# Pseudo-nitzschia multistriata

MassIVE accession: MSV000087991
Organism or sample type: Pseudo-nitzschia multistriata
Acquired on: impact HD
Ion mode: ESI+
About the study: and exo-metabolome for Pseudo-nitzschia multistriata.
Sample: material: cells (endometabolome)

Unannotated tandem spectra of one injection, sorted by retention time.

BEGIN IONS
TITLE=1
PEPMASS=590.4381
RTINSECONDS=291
279.175 21
309.171 11
309.310 14
310.295 54
334.222 327
335.225 73
352.236 15
408.227 12
457.401 27
458.400 14
461.223 12
483.210 9
533.250 71
533.416 14
534.255 11
587.230 39
588.229 32
590.439 999
END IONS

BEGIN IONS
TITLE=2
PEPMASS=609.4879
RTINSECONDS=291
109.062 42
301.161 18
305.266 18
326.288 18
328.200 25
356.203 36
460.218 34
461.220 33
487.243 22
505.217 21
547.268 249
548.273 105
549.274 37
579.305 22
591.473 27
592.480 22
607.292 999
609.483 22
END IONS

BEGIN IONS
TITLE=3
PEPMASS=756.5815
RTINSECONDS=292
144.068 25
162.081 16
184.045 180
185.049 25
236.127 185
237.131 16
454.348 66
455.351 17
472.358 446
473.361 121
474.363 19
502.348 49
503.353 19
520.360 205
521.363 57
522.363 11
753.529 9
756.581 999
END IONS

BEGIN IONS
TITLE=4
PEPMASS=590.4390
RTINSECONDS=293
109.062 41
310.295 185
327.325 38
334.222 328
335.225 71
457.398 151
458.401 36
461.227 25
484.223 25
505.221 23
511.208 28
512.205 24
533.251 190
534.259 39
544.239 24
587.227 105
588.228 76
590.439 999
END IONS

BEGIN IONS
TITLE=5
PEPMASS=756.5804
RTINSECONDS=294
124.963 13
144.068 31
184.045 341
185.049 42
236.127 165
237.129 22
454.343 53
455.348 17
472.357 429
473.360 119
474.365 23
502.348 41
503.352 15
520.360 178
521.363 59
522.365 12
753.531 13
756.581 999
END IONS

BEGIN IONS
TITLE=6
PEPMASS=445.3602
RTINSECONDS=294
83.040 191
95.042 225
97.058 176
107.045 229
111.078 128
121.064 203
135.082 149
137.023 130
139.041 999
140.044 120
149.099 139
151.044 141
163.115 183
165.024 183
165.059 165
307.283 114
417.362 231
443.328 146
END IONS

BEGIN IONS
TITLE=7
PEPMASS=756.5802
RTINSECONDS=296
124.962 12
144.068 21
184.045 475
185.049 54
236.128 158
237.131 23
454.345 50
455.349 12
472.357 412
473.363 102
474.362 25
502.347 47
503.352 14
520.359 178
521.364 49
522.368 9
753.527 20
756.581 999
END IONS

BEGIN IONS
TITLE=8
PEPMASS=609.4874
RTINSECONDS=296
109.061 387
137.059 64
163.081 135
173.030 659
174.033 105
305.269 85
357.304 101
411.350 60
439.350 181
455.380 48
460.217 54
547.269 300
548.269 131
591.479 87
592.480 52
607.291 999
607.471 58
609.487 230
END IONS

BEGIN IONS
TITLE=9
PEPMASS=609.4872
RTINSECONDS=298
109.061 346
135.044 80
151.043 104
159.085 78
173.030 201
207.112 149
221.128 78
299.184 74
300.191 77
411.352 74
439.349 97
547.266 316
548.272 151
591.475 437
592.477 227
607.291 999
607.470 676
609.483 174
END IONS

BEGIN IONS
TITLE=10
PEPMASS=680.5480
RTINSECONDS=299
163.977 26
236.128 153
237.130 19
315.181 26
440.329 100
441.335 21
446.342 40
458.341 535
459.345 178
460.348 39
470.341 20
472.356 25
495.259 18
521.457 23
543.440 19
551.325 26
607.390 28
680.548 999
END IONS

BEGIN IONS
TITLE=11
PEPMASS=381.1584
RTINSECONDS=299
123.039 61
124.048 47
137.022 48
152.926 89
165.065 57
177.055 43
193.058 39
195.070 102
209.054 100
237.091 64
309.118 60
379.159 53
379.275 41
381.157 999
END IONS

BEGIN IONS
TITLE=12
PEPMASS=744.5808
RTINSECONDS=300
144.069 25
162.080 15
184.044 53
194.976 127
236.127 141
237.131 13
442.345 57
443.349 20
458.343 14
460.357 412
461.360 120
462.363 15
502.347 51
520.359 172
521.362 64
522.369 18
742.565 34
744.581 999
END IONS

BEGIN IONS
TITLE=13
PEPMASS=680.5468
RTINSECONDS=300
144.069 28
163.978 40
236.128 186
440.330 108
441.332 20
446.343 44
447.341 25
458.342 563
459.346 147
460.348 35
470.341 39
472.357 24
495.260 32
521.454 48
543.439 37
551.324 34
607.387 26
680.547 999
END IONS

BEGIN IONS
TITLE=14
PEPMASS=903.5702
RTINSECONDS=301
503.237 144
537.248 170
538.253 384
539.258 143
565.243 302
566.247 118
567.216 81
581.273 121
607.254 184
608.259 87
624.258 120
625.265 999
626.269 423
627.245 114
885.559 255
886.564 181
901.548 84
903.569 798
END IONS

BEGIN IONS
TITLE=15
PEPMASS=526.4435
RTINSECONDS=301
75.992 316
83.040 99
95.043 159
97.058 157
107.045 103
109.062 230
111.077 100
121.063 264
123.078 155
135.081 377
149.099 338
205.169 380
223.182 338
252.212 152
298.221 999
299.224 223
312.238 229
316.234 155
END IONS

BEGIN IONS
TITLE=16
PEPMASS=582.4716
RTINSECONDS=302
75.992 221
95.042 121
97.058 93
109.060 142
111.078 97
121.064 214
123.079 105
135.080 115
149.098 133
163.118 102
205.134 478
233.205 354
251.217 252
285.107 97
326.255 999
327.257 310
344.269 100
579.925 95
END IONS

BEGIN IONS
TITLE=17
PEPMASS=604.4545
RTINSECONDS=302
109.061 26
133.063 28
151.042 31
157.071 21
185.065 29
279.175 38
313.146 22
348.237 327
349.242 110
379.270 27
547.264 207
548.269 71
561.923 27
579.917 23
601.262 59
601.451 28
602.274 52
604.454 999
END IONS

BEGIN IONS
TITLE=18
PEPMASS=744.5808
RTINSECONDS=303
144.066 19
162.081 16
184.045 53
194.977 143
236.128 131
237.130 19
442.348 56
443.349 24
460.357 430
461.361 97
462.364 23
502.349 45
503.351 13
520.359 176
521.364 73
522.372 18
549.487 11
744.581 999
END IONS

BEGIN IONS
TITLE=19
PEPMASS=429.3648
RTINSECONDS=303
109.060 46
135.046 77
137.062 69
149.062 197
150.065 38
163.081 149
165.061 999
166.064 72
175.082 70
177.062 171
177.098 42
187.082 52
189.100 47
191.080 165
205.096 124
219.113 122
233.132 50
429.369 70
END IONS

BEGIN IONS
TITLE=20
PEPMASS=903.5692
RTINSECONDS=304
503.240 118
521.248 80
537.245 201
538.253 370
539.258 112
565.241 404
566.246 162
581.272 106
607.255 205
608.257 75
624.255 83
625.265 999
626.268 360
627.268 93
885.555 244
886.562 164
900.505 181
903.570 841
END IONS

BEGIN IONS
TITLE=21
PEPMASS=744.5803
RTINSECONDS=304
144.067 21
184.044 36
194.976 137
236.127 166
442.347 59
443.349 18
458.345 15
460.356 422
461.360 128
462.364 16
502.347 47
503.349 19
520.359 216
521.364 44
522.366 16
549.486 19
742.404 15
744.581 999
END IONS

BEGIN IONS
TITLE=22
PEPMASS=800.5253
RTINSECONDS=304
86.051 113
121.063 37
146.948 670
164.962 71
184.045 603
311.243 98
474.161 64
524.203 125
593.280 46
595.471 202
596.473 108
617.453 999
618.458 351
619.457 84
741.449 392
742.454 250
743.457 54
800.527 536
END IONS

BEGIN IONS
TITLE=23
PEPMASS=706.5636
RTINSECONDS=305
144.069 34
162.078 17
179.039 13
184.044 70
236.126 168
237.126 21
446.336 17
452.330 79
454.348 50
455.346 17
470.341 189
471.345 62
472.358 395
473.364 111
474.370 36
521.451 17
551.331 16
706.565 999
END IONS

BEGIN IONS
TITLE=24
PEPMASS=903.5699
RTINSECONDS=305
503.239 107
521.251 71
537.246 167
538.254 358
539.256 118
565.242 361
566.247 154
581.273 120
607.253 165
608.254 71
624.256 80
625.265 999
626.268 383
627.269 88
885.558 250
886.562 156
900.507 121
903.571 831
END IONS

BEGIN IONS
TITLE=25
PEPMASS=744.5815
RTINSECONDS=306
144.068 22
184.045 30
194.976 63
236.126 141
442.345 58
443.346 19
460.357 366
461.359 116
502.347 64
520.359 175
521.362 53
533.253 22
592.268 56
593.272 59
594.279 28
741.406 132
742.407 115
744.581 999
END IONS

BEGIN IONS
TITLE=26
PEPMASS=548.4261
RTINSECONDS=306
101.019 31
109.062 29
121.064 31
123.042 46
135.081 31
139.038 41
153.017 29
158.078 33
163.120 29
205.134 55
251.106 38
306.191 30
307.096 41
320.207 83
375.159 31
545.331 30
545.394 62
548.427 999
END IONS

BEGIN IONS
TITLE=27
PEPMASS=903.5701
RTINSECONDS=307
503.240 127
521.251 84
537.246 207
538.254 394
539.257 138
565.243 341
566.246 149
581.277 115
606.246 64
607.255 190
608.257 85
624.258 101
625.266 999
626.269 381
627.271 89
885.559 253
886.563 154
903.569 836
END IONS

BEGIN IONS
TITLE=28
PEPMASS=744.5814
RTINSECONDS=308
144.067 30
162.080 23
184.046 39
194.976 134
236.126 196
237.131 28
311.242 137
442.343 60
460.358 452
461.360 120
462.366 26
495.290 60
502.347 46
520.361 178
521.363 41
547.466 43
549.486 24
744.581 999
END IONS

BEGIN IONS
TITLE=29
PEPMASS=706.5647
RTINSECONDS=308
111.077 18
144.068 58
184.045 109
185.050 16
236.127 162
278.173 158
279.176 39
311.242 15
452.328 67
453.334 25
454.345 58
470.344 198
471.342 45
472.359 360
473.361 103
474.371 51
569.454 29
706.565 999
END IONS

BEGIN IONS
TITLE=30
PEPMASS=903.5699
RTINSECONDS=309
503.240 122
521.251 82
537.246 151
538.254 349
539.257 121
565.242 344
566.245 121
581.274 110
607.254 166
608.257 61
624.259 87
625.265 999
626.269 377
627.270 88
885.559 251
886.563 159
887.568 49
903.570 832
END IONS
